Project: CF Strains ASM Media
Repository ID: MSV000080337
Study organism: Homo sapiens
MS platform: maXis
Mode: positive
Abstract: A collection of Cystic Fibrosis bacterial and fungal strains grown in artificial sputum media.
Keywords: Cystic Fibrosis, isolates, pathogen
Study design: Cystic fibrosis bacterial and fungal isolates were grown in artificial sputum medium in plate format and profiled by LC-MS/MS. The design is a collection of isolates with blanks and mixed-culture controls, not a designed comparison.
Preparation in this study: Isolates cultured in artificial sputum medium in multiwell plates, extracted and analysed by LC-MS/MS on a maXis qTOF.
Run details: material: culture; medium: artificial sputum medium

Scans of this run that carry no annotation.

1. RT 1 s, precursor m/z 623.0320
115.0431 9
125.9893 8
291.9409 9
292.9268 8
312.0094 8
331.9507 10
349.9687 9
353.9503 11
354.9335 10
393.9678 20
413.9750 35
415.9784 16
455.9850 13
475.9957 11
477.9850 35
540.0048 100
541.0120 17
558.0132 26
559.0219 9
602.0214 15
619.9874 7
623.0340 55

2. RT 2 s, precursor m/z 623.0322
204.9734 14
260.9588 9
268.9345 8
290.9582 11
331.9529 33
332.9140 8
351.9624 9
393.9691 14
413.9754 9
415.9698 13
455.9878 14
456.0611 13
475.9900 16
477.9913 43
478.9984 10
495.9938 12
540.0063 100
541.0071 23
558.0233 19
559.0179 11
620.3290 8
623.0322 71

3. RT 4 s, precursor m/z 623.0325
110.9774 11
204.9751 11
269.9354 13
288.9271 10
289.9442 11
291.9387 10
349.2755 10
351.9598 15
354.9452 11
393.9662 33
413.9751 13
415.9725 31
457.9743 16
475.9912 27
477.9926 61
494.0190 12
540.0070 100
541.0078 26
541.1045 10
558.0139 26
559.0273 15
623.0302 95

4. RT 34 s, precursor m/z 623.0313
182.9660 10
189.0851 12
204.9725 12
287.9435 12
289.9402 18
307.0540 10
310.9887 12
331.9555 10
351.9650 25
389.1342 10
393.9693 29
411.9828 15
413.9749 16
420.0403 10
455.9817 20
475.9951 23
477.9825 38
540.0046 100
540.9990 13
558.0184 18
592.3813 10
623.0303 97

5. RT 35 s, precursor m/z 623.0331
127.9937 9
186.9652 9
235.1056 9
248.9808 9
263.8767 8
267.9415 13
292.9277 13
331.9580 14
351.9641 12
391.9727 9
393.9686 19
413.9758 19
415.9732 16
455.9773 18
475.9888 28
476.9862 11
477.9883 31
539.8903 8
540.0051 100
541.0094 17
558.0155 33
623.0330 67

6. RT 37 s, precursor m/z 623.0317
245.9410 7
269.9418 7
286.9545 8
288.9275 7
290.9282 11
331.9517 9
333.9490 13
349.9640 8
371.9699 9
373.9777 6
395.9688 9
413.9700 12
415.9725 13
416.9473 20
455.9817 20
457.9954 9
475.9998 17
477.9878 27
540.0084 100
558.0130 37
559.0219 7
623.0338 83

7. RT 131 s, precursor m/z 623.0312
125.9953 15
254.9269 24
269.9352 25
289.9429 17
331.9530 20
333.9484 16
351.9602 19
373.9646 14
393.9699 49
413.9738 18
415.9761 14
455.9930 15
457.9816 18
475.9906 53
477.9886 73
478.9865 18
480.0056 14
540.0051 100
541.0102 19
558.0142 52
559.0291 22
623.0331 82

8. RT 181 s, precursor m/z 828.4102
192.0792 13
226.1551 13
228.0904 12
238.1021 12
341.1455 19
341.2097 20
432.2071 13
433.8990 12
451.7516 13
454.0826 14
467.3434 14
471.1823 19
488.1967 100
488.2684 13
489.2092 27
553.3868 14
553.9106 13
555.9476 12
582.2795 12
647.1006 12
682.8312 15
828.4033 16

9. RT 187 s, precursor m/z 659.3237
143.0813 13
154.0899 14
173.1262 17
217.1155 28
229.1178 28
231.0982 100
232.1009 16
242.1503 17
253.0676 12
270.1475 14
288.1643 14
298.1373 27
311.1649 12
312.1783 17
316.1510 62
329.1838 27
341.1688 13
383.2318 17
411.2149 15
412.2250 13
417.2580 12
659.3223 20

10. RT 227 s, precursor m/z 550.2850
77.9936 11
139.0390 20
171.1115 12
171.1492 10
187.1056 13
188.0691 10
201.0834 13
202.1248 10
211.1396 11
213.1287 12
219.1576 10
225.0738 12
281.1212 10
285.1337 12
286.1033 100
288.1066 10
289.1536 11
294.1439 10
295.1539 11
361.4085 11
422.0099 14
516.1156 10

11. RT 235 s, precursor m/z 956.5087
86.1010 14
183.1542 11
229.1089 10
274.1493 10
371.1906 100
372.1945 12
374.1678 11
376.1840 22
402.1628 20
410.1340 13
414.1129 11
445.1168 12
453.1717 11
581.3222 27
581.4299 15
586.3148 16
593.9785 12
649.3164 12
731.0574 11
785.9990 11
872.9215 11
956.4990 26

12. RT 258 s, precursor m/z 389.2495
110.0789 11
132.0965 15
136.0740 13
140.9540 13
149.0235 42
150.0210 11
184.0269 11
192.1258 12
202.0996 14
217.8238 12
220.0091 12
221.1044 11
232.0763 13
246.0641 16
247.3022 12
253.1255 14
272.9789 15
284.6857 18
285.1856 13
296.9704 13
370.0918 13
389.2531 100
